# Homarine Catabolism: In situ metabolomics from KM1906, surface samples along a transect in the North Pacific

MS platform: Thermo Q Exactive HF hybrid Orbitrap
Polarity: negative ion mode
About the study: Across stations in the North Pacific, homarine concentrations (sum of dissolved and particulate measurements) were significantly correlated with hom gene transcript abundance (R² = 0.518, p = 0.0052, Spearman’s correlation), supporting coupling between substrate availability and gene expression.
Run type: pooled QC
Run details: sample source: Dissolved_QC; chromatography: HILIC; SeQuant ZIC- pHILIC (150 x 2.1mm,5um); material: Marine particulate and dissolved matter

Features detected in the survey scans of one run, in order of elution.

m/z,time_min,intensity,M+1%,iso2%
93.008,10.89,8.5e4,-,-
138.067,10.89,8.3e4,-,-
111.019,10.89,7.7e4,-,-
93.017,10.89,6.7e4,-,-
177.041,10.89,5.8e4,-,-
74.992,10.89,5.4e4,-,-
293.892,10.93,1.2e5,-,-
129.055,10.93,8.2e4,-,-
135.035,10.93,4.9e4,-,-
143.035,10.93,4.3e4,-,-
130.027,10.94,1.2e5,-,-
212.017,10.99,9.9e4,-,-
323.980,10.99,8.5e4,-,-
88.039,10.99,5.6e4,-,-
233.997,10.99,5.0e4,-,-
130.040,11.00,1.1e5,-,-
147.067,11.00,8.2e4,-,-
79.956,11.00,6.4e4,-,-
139.978,11.00,5.5e4,-,-
116.962,11.00,4.6e4,-,-
91.058,11.02,2.6e5,-,-
155.059,11.02,2.5e5,-,-
111.055,11.02,9.8e4,-,-
127.025,11.02,9.3e4,-,-
95.024,11.02,8.2e4,-,-
173.961,11.02,6.5e4,-,-
61.018,11.04,2.7e5,-,-
229.018,11.04,9.1e4,-,-
279.055,11.04,5.6e4,-,-
379.976,11.05,8.9e4,-,-
345.962,11.05,7.2e4,-,-
123.593,11.05,4.5e4,-,-
157.989,11.07,9.0e4,-,-
235.954,11.08,2.8e5,-,-
129.035,11.08,9.1e4,-,-
168.024,11.08,9.0e4,-,-
175.954,11.08,6.4e4,-,-
143.071,11.08,5.3e4,-,-
101.023,11.10,7.9e4,-,-
117.018,11.10,5.6e4,-,-
